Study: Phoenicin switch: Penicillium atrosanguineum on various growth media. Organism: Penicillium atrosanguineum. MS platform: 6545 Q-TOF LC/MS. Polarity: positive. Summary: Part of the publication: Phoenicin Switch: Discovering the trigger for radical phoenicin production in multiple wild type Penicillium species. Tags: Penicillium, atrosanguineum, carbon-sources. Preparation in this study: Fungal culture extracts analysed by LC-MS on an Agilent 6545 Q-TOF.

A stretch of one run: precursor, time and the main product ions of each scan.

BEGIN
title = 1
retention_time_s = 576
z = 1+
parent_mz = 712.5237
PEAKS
694.5216   100
514.4614   88
532.4690   73
262.2509   28
496.4508   21
252.2331   14
245.2230   13
300.2852   12
263.2353   12
484.4478   11
516.4760   7
280.2632   7
81.0695   7
468.4534   7
END

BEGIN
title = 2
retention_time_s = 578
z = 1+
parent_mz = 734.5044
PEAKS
734.5149   100
352.9490   15
127.0382   9
554.4437   9
455.1894   8
491.4944   5
123.1000   4
666.4183   3
482.3047   2
730.0569   1
END

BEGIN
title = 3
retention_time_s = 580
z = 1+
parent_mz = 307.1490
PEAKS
289.1432   100
271.1330   25
175.0393   11
END

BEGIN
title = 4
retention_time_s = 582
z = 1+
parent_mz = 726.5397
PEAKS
546.4861   100
708.5391   91
528.4749   62
276.2672   39
510.4673   26
252.2323   25
366.2986   14
277.2522   9
259.2405   8
709.5385   7
530.4918   7
292.2615   6
294.2793   5
498.4676   5
END

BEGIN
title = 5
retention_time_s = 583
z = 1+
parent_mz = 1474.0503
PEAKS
748.5308   100
749.5351   6
END

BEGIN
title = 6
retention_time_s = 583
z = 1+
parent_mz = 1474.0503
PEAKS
748.5331   100
749.5290   10
END

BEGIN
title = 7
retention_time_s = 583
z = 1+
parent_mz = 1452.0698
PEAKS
726.5482   100
708.5398   30
564.4989   8
709.5356   5
727.5536   4
END

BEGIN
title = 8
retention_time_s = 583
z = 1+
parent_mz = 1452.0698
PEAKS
708.5415   100
726.5524   59
546.4880   20
564.4907   10
709.5458   5
END

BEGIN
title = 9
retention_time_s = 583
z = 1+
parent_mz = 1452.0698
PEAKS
708.5394   100
546.4869   59
528.4771   26
366.3022   17
510.4646   11
709.5457   8
252.2314   7
547.4909   7
259.2397   6
308.2622   6
276.2674   5
END

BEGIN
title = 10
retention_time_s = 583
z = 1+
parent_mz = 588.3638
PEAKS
408.3091   100
570.3597   42
426.3217   32
390.2975   7
409.3185   6
END

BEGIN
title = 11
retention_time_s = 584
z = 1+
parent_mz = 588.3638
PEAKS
408.3095   100
138.0903   21
390.2964   19
252.2283   10
570.3627   8
409.3048   8
360.2882   8
378.3026   6
344.2955   6
372.2812   4
156.1026   4
391.2868   4
END

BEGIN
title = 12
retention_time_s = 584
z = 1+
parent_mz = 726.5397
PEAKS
546.4869   100
708.5399   99
528.4758   66
510.4644   30
276.2672   24
252.2297   13
366.3002   12
259.2409   10
530.4903   7
277.2500   6
348.2914   5
709.5425   5
294.2789   5
308.2574   4
END

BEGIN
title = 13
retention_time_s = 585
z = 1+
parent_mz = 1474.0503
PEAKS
748.5296   100
749.5251   9
1434.7599   6
END

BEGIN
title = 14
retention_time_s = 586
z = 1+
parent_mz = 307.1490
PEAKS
289.1427   100
175.0393   16
271.1318   11
201.0538   7
189.0548   5
261.1504   4
END

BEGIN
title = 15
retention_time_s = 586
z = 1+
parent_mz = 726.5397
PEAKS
546.4870   100
708.5387   91
528.4774   58
510.4670   30
252.2314   27
276.2681   23
366.2983   14
259.2414   11
511.4699   8
709.5433   8
547.4893   6
482.4680   6
308.2622   5
348.2888   5
END

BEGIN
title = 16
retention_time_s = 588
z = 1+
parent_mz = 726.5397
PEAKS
708.5392   100
546.4872   94
528.4769   57
510.4679   35
252.2316   19
259.2406   16
366.2982   16
276.2683   15
530.4896   11
709.5430   10
348.2887   7
219.2077   6
529.4802   6
482.4719   6
END

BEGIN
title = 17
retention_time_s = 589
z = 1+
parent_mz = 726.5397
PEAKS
546.4861   100
708.5400   88
528.4775   55
276.2671   36
510.4644   34
252.2321   27
259.2398   26
482.4652   12
348.2871   11
366.2986   11
530.4858   11
277.2507   9
290.2439   7
145.0476   6
END

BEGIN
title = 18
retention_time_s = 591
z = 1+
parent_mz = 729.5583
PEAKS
711.5576   100
549.5034   41
531.4974   12
712.5622   9
568.5371   6
260.2485   5
711.4898   4
END

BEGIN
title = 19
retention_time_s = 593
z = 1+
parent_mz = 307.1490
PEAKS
289.1433   100
271.1317   14
175.0376   10
187.0366   8
201.0533   5
END

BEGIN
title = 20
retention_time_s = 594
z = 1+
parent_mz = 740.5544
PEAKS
722.5541   100
560.5009   81
542.4923   48
259.2411   23
380.3147   20
524.4804   18
276.2673   11
262.2497   10
544.5100   9
324.2537   9
599.4968   8
307.1483   6
543.5029   6
252.2327   6
END

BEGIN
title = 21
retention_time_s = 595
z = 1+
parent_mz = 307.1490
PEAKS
289.1436   100
307.1532   75
271.1326   15
END

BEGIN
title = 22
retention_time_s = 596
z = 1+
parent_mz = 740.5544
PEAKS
560.5046   100
722.5553   40
266.2449   32
542.4912   24
276.2669   22
133.1004   17
524.4745   14
294.2736   13
259.2410   11
623.2612   9
512.4781   8
290.2792   8
544.5092   7
201.1266   7
END

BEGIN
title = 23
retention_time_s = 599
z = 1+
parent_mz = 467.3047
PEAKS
467.3110   100
186.2192   18
150.0614   14
215.1763   12
399.0843   11
167.0679   8
449.8592   4
426.3293   4
464.4017   2
END

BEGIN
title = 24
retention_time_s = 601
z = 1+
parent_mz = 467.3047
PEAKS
467.3094   100
166.0583   18
186.2190   15
149.0552   8
437.3029   7
413.2994   5
END

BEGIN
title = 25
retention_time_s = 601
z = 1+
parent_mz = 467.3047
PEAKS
467.3107   100
186.2202   30
57.0706   15
185.9831   3
END

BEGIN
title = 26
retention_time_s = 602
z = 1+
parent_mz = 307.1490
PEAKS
289.1434   100
271.1337   19
175.0392   18
187.0395   11
189.0551   9
193.0486   5
END

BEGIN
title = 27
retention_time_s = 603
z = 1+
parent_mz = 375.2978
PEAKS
250.1659   100
249.1634   91
222.1418   77
69.0709   66
235.1435   52
83.0829   46
223.1478   44
155.0831   44
105.0730   33
293.8614   23
157.9343   6
END

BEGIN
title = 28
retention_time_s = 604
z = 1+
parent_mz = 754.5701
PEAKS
736.5708   100
574.5181   57
556.5056   50
276.2673   19
538.4951   16
280.2629   9
737.5756   9
394.3291   8
558.5231   7
557.5136   7
259.2411   6
336.2890   5
575.5175   4
376.3154   4
END

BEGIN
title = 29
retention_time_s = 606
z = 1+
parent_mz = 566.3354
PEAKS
566.3395   100
522.3534   98
249.0967   89
140.0306   51
449.2991   26
521.3425   16
520.3474   14
234.0740   12
69.0682   11
406.3172   9
548.3187   6
248.0894   6
393.3181   6
450.3003   6
END

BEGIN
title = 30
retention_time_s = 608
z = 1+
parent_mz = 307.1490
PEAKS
289.1441   100
175.0392   20
271.1313   18
189.0529   8
END

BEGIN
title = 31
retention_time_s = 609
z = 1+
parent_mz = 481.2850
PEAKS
355.2239   100
481.2920   21
169.0609   13
325.2130   7
171.1124   6
177.0526   6
356.2285   5
145.0628   5
313.2149   5
END

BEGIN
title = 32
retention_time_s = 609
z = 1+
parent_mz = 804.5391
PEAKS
146.9812   100
621.4840   67
86.0962   34
599.5009   20
745.4758   14
622.4893   4
END

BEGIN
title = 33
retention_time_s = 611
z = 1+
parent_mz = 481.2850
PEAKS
355.2235   100
81.0696   10
325.2130   5
351.2239   4
END

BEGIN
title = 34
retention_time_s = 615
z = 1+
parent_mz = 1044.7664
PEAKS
481.2917   100
355.2241   34
586.4793   11
482.2981   4
END

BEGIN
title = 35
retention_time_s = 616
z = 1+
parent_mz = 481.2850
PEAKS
355.2238   100
481.2903   50
166.0583   27
325.2138   26
311.1579   11
404.4599   10
421.3010   9
350.1785   7
END

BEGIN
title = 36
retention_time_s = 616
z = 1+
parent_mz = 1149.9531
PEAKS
586.4818   100
END

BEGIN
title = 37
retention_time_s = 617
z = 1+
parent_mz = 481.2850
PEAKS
481.2913   100
355.2225   55
END

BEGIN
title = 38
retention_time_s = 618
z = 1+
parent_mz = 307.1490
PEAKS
289.1436   100
175.0390   18
271.1308   14
189.0548   8
55.0547   4
END

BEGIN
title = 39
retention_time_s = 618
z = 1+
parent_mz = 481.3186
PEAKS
355.2232   100
437.3387   11
338.2575   10
441.2942   8
149.0585   8
478.5321   8
383.2768   7
355.3293   5
463.3292   5
END

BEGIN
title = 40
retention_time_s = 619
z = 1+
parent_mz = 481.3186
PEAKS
355.2222   100
46.0642   7
463.3082   6
453.3022   6
325.2127   5
465.2062   4
END

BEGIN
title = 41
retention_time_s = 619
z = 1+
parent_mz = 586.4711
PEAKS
586.4783   100
187.2252   40
568.4704   18
332.2878   11
276.9631   10
41.0391   5
END

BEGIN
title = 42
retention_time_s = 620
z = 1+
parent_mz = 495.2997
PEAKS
369.2398   100
339.2287   18
423.3021   8
449.4555   5
END

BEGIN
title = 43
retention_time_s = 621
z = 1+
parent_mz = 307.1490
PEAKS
289.1425   100
271.1329   17
175.0392   14
187.0405   5
201.0543   5
191.0338   5
217.0818   4
215.0649   4
END

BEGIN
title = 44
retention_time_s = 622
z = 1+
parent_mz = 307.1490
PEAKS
289.1429   100
271.1344   19
189.0549   16
175.0381   14
187.0364   7
201.0491   6
55.0545   4
END

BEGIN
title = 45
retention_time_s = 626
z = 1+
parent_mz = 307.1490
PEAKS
289.1429   100
175.0368   16
187.0405   13
271.1344   11
42.0416   6
189.0555   4
END

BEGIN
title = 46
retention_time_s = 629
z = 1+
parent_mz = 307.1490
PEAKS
289.1432   100
271.1325   21
175.0355   13
187.0371   7
69.0685   5
END

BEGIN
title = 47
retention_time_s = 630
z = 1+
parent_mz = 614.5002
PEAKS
614.5082   100
186.2236   19
203.0335   17
593.2097   6
END

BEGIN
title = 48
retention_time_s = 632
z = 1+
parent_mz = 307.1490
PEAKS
289.1431   100
271.1329   14
193.0518   5
174.0307   5
END

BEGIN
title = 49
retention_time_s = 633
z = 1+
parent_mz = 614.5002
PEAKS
186.2193   100
245.8464   34
265.1623   29
597.5048   12
87.8712   8
END

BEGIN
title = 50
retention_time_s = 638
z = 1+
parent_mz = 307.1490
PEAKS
289.1425   100
175.0394   21
271.1342   19
149.0246   15
187.0369   10
171.0434   10
175.1484   8
191.0358   7
END

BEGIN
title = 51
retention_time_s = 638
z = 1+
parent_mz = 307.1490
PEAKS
55.0532   100
175.0364   89
188.0451   52
163.0355   36
41.0371   32
146.0359   28
173.0241   26
187.0390   24
153.0685   22
133.0641   20
151.0398   19
131.0494   19
135.0449   18
161.0594   16
END

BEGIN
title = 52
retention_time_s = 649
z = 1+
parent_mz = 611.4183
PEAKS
275.1650   100
304.2519   77
81.0724   46
331.1857   35
540.3564   14
572.5901   11
337.2779   8
55.0548   5
END

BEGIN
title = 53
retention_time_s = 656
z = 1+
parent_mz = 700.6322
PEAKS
682.6315   100
700.6415   65
282.2791   17
60.0432   16
664.6202   13
683.6407   8
300.2867   7
646.6129   6
436.3714   6
634.6105   4
END

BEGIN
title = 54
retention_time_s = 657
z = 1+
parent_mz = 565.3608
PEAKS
501.3515   100
418.2658   94
547.3616   91
531.3945   57
337.2709   55
502.3672   47
375.2436   47
519.3651   46
299.3103   41
321.1681   40
309.3251   39
431.2711   35
251.1198   34
362.2097   30
END

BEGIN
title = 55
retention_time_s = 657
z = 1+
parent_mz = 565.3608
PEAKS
431.2776   100
79.0162   68
211.0578   63
361.1974   60
281.2938   56
69.0680   48
95.0868   45
138.0252   43
310.3164   43
93.0687   41
296.1502   38
131.0820   36
235.1273   32
295.1509   30
END

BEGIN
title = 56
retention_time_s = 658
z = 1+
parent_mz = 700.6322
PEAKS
682.6329   100
646.6108   14
664.6241   13
282.2773   13
300.2878   9
60.0436   8
264.2693   5
400.3759   5
END

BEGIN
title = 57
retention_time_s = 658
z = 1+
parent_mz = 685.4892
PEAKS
652.4848   100
682.5306   97
682.0385   91
END

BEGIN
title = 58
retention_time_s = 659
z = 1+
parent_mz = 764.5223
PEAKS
102.0908   100
60.0434   35
101.0701   32
END

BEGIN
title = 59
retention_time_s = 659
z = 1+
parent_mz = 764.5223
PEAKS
60.0439   100
102.0908   20
101.0702   19
59.0594   5
END

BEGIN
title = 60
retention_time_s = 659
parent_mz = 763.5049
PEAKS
101.0703   100
102.0907   20
60.0436   6
END

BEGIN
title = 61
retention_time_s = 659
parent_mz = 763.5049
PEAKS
101.0704   100
102.0905   13
60.0435   13
59.0594   4
END

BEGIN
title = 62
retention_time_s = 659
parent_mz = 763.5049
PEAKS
101.0703   100
60.0435   33
59.0594   22
102.0906   6
END

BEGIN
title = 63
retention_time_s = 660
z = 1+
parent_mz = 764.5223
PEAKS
102.0910   100
60.0438   38
101.0704   29
END

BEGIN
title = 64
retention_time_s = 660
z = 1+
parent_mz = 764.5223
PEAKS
102.0912   100
60.0439   90
101.0704   46
END

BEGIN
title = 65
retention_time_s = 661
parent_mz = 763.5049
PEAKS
101.0706   100
60.0437   13
102.0909   11
59.0600   5
END

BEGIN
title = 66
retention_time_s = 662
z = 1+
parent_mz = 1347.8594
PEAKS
1347.8755   100
685.4265   11
685.4819   1
686.4449   1
686.2366   1
685.5125   1
1339.5791   1
1339.6803   1
END

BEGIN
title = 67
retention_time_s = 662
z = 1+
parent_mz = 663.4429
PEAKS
607.3892   100
551.3254   60
495.2646   15
439.1987   13
101.0699   12
421.2916   10
607.4689   9
608.3899   5
659.2462   5
END

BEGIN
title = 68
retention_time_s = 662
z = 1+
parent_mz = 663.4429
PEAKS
495.2646   100
439.1989   51
551.3240   22
383.1405   17
57.0682   11
496.2695   10
549.4006   8
139.0342   7
552.3289   6
607.3758   5
327.0790   4
END

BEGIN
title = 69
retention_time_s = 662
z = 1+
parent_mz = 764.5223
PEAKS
102.0906   100
101.0702   47
764.5332   43
60.0436   40
END

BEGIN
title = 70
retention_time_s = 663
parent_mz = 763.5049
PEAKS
101.0703   100
763.5164   27
102.0904   11
60.0433   6
59.0604   4
END

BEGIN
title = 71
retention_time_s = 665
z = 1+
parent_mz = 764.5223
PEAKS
102.0906   100
101.0700   51
60.0435   33
764.5295   29
END

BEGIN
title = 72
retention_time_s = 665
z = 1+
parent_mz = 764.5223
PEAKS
102.0906   100
60.0435   92
101.0698   82
END

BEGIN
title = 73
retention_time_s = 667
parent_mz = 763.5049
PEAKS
101.0701   100
763.5134   22
102.0902   13
60.0437   7
END

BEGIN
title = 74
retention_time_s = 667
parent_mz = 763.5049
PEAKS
101.0703   100
60.0433   33
59.0592   21
102.0902   6
END

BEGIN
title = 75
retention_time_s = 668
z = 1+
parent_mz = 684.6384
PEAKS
666.6393   100
684.6472   65
282.2771   27
667.6427   12
60.0434   9
648.6247   9
300.2867   7
264.2688   6
384.3756   5
96.0265   5
630.6232   4
END

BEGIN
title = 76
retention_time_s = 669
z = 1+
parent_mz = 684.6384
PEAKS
666.6381   100
684.6468   72
282.2792   24
648.6293   14
667.6436   9
630.6168   6
60.0433   5
384.3835   5
END

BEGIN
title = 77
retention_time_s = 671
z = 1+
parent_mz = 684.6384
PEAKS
666.6387   100
684.6473   50
282.2786   16
60.0433   15
648.6243   15
667.6420   6
300.2863   4
END

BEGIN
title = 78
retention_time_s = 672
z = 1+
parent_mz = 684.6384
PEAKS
666.6396   100
282.2778   21
60.0436   9
648.6266   7
667.6428   5
END

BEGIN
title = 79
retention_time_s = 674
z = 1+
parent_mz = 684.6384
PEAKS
666.6351   100
282.2748   26
648.6270   15
300.2866   9
667.6426   6
456.3997   5
630.6006   5
60.0454   5
264.2643   4
384.3833   4
END

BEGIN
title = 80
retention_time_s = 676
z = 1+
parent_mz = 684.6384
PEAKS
666.6371   100
684.6455   62
60.0432   14
648.6224   11
300.2818   10
667.6328   9
282.2808   8
264.2609   8
424.2268   5
384.3769   5
END

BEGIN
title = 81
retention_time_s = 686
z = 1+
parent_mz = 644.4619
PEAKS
515.3785   100
644.4668   88
627.4671   81
626.4600   77
599.4740   73
584.4535   35
202.1423   33
59.0722   29
117.0781   23
58.0640   22
557.4259   20
528.3862   20
274.1631   16
319.1592   14
END

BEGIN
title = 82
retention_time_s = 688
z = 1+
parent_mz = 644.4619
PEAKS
515.3790   100
626.4583   83
599.4750   81
627.4640   68
260.1443   33
319.1608   31
360.2064   31
472.3161   30
117.0782   30
344.2361   29
456.3678   29
528.4008   29
59.0722   27
403.2514   26
END

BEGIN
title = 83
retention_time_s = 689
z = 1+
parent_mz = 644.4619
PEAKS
627.4669   100
599.4741   51
626.4575   25
515.3842   22
260.1490   13
162.1105   12
266.2153   11
117.0795   10
571.4503   8
403.2506   8
641.2681   6
584.4619   5
523.7462   5
528.3804   4
END

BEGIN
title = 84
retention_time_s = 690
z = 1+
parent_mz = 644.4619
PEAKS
644.4703   100
599.4725   89
515.3786   88
627.4661   76
59.0721   69
584.4483   53
626.4584   50
117.0778   38
344.2435   30
260.1503   30
159.0655   27
528.3892   26
162.1102   24
542.4005   24
END

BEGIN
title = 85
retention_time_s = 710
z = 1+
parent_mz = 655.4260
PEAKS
655.4285   100
144.0950   41
60.0429   41
163.0761   22
254.0910   17
57.8958   3
END

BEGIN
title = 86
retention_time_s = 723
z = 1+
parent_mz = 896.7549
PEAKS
896.7676   100
599.5037   85
879.7441   32
600.5021   21
95.0835   11
850.6171   9
263.2296   8
880.7152   6
804.6251   5
245.2230   5
83.0856   4
600.7835   4
184.1681   4
881.5010   4
END

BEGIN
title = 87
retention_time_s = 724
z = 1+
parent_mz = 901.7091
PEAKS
621.4846   100
599.5024   44
619.4631   17
137.0969   14
123.1148   12
95.0838   9
601.5044   7
600.4961   6
107.0838   5
833.6277   5
END

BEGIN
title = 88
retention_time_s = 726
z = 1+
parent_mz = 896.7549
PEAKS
599.5029   100
879.7440   31
597.4881   7
137.1300   7
600.5023   6
337.2710   5
263.2355   5
243.2087   5
261.2159   5
END

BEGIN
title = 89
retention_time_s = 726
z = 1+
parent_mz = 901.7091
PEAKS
621.4885   100
599.4978   77
89.0783   55
622.4945   42
600.4995   36
111.0798   28
107.0847   18
621.8516   17
567.2941   15
899.7422   10
313.2644   6
895.7603   5
END

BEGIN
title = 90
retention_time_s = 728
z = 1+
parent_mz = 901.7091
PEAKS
901.7226   100
621.4821   21
599.5016   6
97.0996   4
855.5937   4
165.1245   3
833.6170   3
624.3409   2
123.1188   2
303.2222   2
600.5214   2
622.4801   1
319.2570   1
END

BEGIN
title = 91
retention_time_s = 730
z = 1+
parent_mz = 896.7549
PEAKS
599.4993   100
263.2357   37
850.6252   37
879.7366   28
95.0837   18
849.6202   15
892.1282   12
760.6213   12
600.5081   11
879.9988   10
880.0638   9
892.9749   9
308.1653   7
END
